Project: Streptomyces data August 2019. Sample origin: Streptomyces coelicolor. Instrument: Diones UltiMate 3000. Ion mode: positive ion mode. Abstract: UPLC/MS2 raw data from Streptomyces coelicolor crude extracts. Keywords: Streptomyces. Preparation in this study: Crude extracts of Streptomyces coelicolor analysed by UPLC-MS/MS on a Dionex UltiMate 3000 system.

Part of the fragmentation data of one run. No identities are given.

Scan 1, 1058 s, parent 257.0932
257.092 999
229.097 354
211.086 236
239.081 47

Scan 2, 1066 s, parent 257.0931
257.092 999
229.097 360
211.088 171
233.922 48
114.880 47
90.010 35

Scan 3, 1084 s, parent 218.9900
172.953 999
190.964 598
154.942 114
136.930 70
188.007 64
154.151 61
202.773 55
64.976 46

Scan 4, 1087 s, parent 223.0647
149.025 999
199.998 997
176.982 406
223.065 363
209.057 270

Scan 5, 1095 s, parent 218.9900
172.953 999
190.965 429
154.943 232
195.971 60
215.947 42

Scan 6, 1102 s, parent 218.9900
172.953 999
190.964 815
154.942 164
137.096 102
59.079 56
56.063 53

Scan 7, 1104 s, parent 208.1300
138.091 999
208.133 445
190.123 361
84.960 270
143.997 166
102.971 49
162.128 44

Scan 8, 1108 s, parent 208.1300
208.133 999
138.092 860
190.123 328
84.961 250
143.997 107
148.076 42
184.970 37
102.971 36

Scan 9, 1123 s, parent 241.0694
181.048 999
194.944 912
70.098 612
59.003 531

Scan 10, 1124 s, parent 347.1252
347.123 999
287.102 495
301.119 346
269.093 272
166.050 149
268.097 143
182.081 141
241.098 137
138.055 130
226.085 125
311.103 114
329.115 108
319.128 96
283.108 92
286.105 66
164.070 64
312.932 63
214.817 58

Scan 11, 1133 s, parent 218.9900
172.953 999
190.965 386
154.942 218
136.931 50
52.914 42
146.863 42
162.806 42

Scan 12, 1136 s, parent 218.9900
172.953 999
190.965 510
154.942 273
136.931 72
159.120 70

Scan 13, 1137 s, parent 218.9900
172.953 999
190.964 436
154.943 242
68.054 46

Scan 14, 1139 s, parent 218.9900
172.953 999
190.965 496
154.942 369
165.007 69
140.006 66
217.139 63
115.002 59

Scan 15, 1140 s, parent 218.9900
172.953 999
190.964 453
154.942 263
213.978 61
151.899 57
115.051 46
123.088 46
64.086 43

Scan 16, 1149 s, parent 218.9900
172.953 999
190.963 493
154.942 236
216.249 51

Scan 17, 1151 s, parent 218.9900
172.953 999
190.963 461
154.942 181
136.931 76
88.103 44
60.986 40

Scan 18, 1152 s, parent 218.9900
172.953 999
190.964 582
154.942 234
179.802 48
87.911 42

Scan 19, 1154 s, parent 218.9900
172.953 999
190.965 565
154.943 280
136.932 69
125.065 54

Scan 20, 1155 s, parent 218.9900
172.953 999
190.964 598
154.942 327
166.030 59
133.820 58
179.825 57
205.041 56

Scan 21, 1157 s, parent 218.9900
172.953 999
190.965 606
154.942 232
195.968 94
50.075 57

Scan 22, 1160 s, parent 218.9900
172.952 999
190.964 563
154.942 268
146.254 60
131.514 60
145.252 59
94.484 59
94.294 57
199.507 56
132.368 49
159.257 49
95.256 47
53.707 44

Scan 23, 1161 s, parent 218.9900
172.953 999
190.965 425
154.942 232
170.047 48
211.021 45

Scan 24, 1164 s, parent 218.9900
172.953 999
190.964 462
154.942 210
146.817 59
113.868 55
136.931 48

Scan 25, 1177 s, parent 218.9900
172.953 999
190.964 530
154.942 304
104.985 61
178.885 59
136.932 59
51.901 45

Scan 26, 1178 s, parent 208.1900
84.960 999
138.091 693
143.997 475
190.123 408
180.139 353
102.971 220
166.086 197
125.986 147
152.071 122
120.981 101
110.940 90
128.091 87
90.919 77

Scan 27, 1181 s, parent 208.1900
84.961 999
138.092 761
190.123 718
143.997 441
166.087 324
152.071 268
180.138 190
102.971 188
125.986 147
154.086 107
120.981 96
182.065 78
186.167 78
184.205 77

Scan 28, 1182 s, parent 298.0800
280.072 999
298.082 302
252.073 77
261.109 58
95.086 48
209.848 48

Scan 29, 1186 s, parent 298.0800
280.072 999
298.082 125
67.886 77
204.961 76
98.106 73
261.805 69
267.321 61
64.049 53

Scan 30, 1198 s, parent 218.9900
172.953 999
190.964 541
154.942 280
168.989 54
81.032 45
190.931 45
159.938 45

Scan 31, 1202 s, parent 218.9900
172.952 999
190.964 534
154.942 316

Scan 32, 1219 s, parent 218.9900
172.953 999
190.964 619
154.942 126
187.179 54
104.860 50
116.039 49

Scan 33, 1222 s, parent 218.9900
172.953 999
190.964 459
154.942 227
154.885 46

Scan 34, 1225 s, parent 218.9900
172.953 999
190.965 582
154.942 254
195.970 74
69.987 49

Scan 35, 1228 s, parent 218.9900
172.953 999
190.964 630
154.942 267
131.856 59

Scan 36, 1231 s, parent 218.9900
172.953 999
190.964 548
154.942 311
79.029 51
63.888 48

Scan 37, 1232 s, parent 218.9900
172.953 999
190.964 558
154.942 184
195.969 60
136.932 54
176.819 51
136.944 44

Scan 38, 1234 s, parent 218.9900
172.953 999
190.964 591
154.942 266
156.861 52

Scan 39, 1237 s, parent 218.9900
172.953 999
190.963 556
154.942 245
122.758 61
52.566 52
57.274 49
54.694 45

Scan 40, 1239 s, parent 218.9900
172.953 999
190.964 518
154.942 231
73.974 49
63.895 44

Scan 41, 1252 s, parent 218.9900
172.953 999
190.964 444
154.942 254
79.980 46
56.947 46

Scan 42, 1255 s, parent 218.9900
172.953 999
190.963 465
154.942 264
136.931 64
93.871 63
112.911 54
127.029 49

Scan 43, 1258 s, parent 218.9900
172.953 999
190.964 570
173.118 263
154.942 253

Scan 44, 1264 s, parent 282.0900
264.076 999
282.088 149
259.087 81
236.084 52
263.775 43
253.161 42
80.099 40

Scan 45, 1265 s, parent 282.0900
264.077 999
282.088 134
259.085 106

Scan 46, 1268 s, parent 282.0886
264.077 999
282.087 183
259.085 102

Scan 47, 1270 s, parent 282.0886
264.077 999
282.086 128
259.086 112

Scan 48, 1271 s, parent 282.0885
264.077 999
282.086 175
259.086 103
236.083 54
187.051 42

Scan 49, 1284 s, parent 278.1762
278.175 999
213.923 759
260.165 183
231.934 92
169.933 64
223.284 48
162.960 47
210.188 46

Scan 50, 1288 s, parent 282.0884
264.077 999
282.087 186

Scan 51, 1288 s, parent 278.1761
278.175 999
213.923 720
231.933 216
169.933 78
260.166 75
84.103 56
159.019 48

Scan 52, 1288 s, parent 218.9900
172.953 999
190.964 686
154.942 342
73.891 49

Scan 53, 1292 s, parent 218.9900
172.953 999
190.965 590
154.942 319
110.117 56
110.903 49
89.968 48

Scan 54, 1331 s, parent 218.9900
172.952 999
190.964 471
154.942 198
136.931 82
195.969 71
193.177 42

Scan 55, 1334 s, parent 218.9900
172.952 999
190.964 534
154.942 307
136.931 57
189.202 53
127.939 49
200.132 48
190.844 44

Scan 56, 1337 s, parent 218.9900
172.953 999
190.964 487
154.942 252
187.981 55
200.947 48

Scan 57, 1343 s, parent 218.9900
172.953 999
190.964 574
154.942 225
195.968 61
114.870 56
81.977 54
128.011 48

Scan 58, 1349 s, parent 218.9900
172.953 999
190.964 725
154.942 262
107.000 60
177.881 57
110.144 50

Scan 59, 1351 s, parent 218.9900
172.953 999
190.964 590
154.942 237
84.893 67
76.051 59
85.877 57

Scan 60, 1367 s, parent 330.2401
86.097 999
146.118 458
157.134 408
217.154 250
265.897 112
185.129 110
251.255 87
266.908 80
304.267 74
180.827 68
139.878 68
168.143 66
134.971 66
162.971 62
100.005 60
53.896 54

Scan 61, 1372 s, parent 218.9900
172.953 999
190.964 454
154.942 194
125.896 45
107.029 43

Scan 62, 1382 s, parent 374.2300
201.123 999
146.118 355
86.097 354
229.118 43
183.113 42

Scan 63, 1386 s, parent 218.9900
172.953 999
190.964 464
154.942 174
196.010 100
141.000 49
105.922 45
94.915 41

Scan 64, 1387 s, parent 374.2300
201.123 999
86.097 376
146.117 376

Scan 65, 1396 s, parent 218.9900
172.953 999
190.963 526
154.942 191
187.052 53
213.001 49
206.855 44

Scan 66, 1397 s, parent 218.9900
172.953 999
190.965 426
154.943 241
205.062 65
136.932 54

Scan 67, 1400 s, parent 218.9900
172.953 999
154.942 353
190.963 340
111.971 68

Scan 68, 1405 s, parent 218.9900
172.953 999
190.965 429
154.942 279
156.919 53
115.851 48
137.932 47

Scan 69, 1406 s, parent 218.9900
172.953 999
190.964 638
154.942 302
173.073 68
143.161 64
102.125 63

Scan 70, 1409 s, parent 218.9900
172.953 999
190.965 498
154.942 407
151.970 57
135.088 54
107.041 53

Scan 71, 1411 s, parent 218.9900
172.953 999
190.964 363
154.942 190
136.932 57
89.031 49
76.070 49
130.000 45
90.917 44
60.959 43
212.950 41

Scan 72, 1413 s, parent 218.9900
172.952 999
190.964 583
154.942 198
134.173 50
149.079 49
217.068 48

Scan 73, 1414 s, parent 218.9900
172.953 999
190.963 616
154.942 236
158.028 60
143.124 45

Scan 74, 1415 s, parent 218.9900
172.953 999
190.964 536
154.942 265
81.042 53
135.826 51
75.930 41
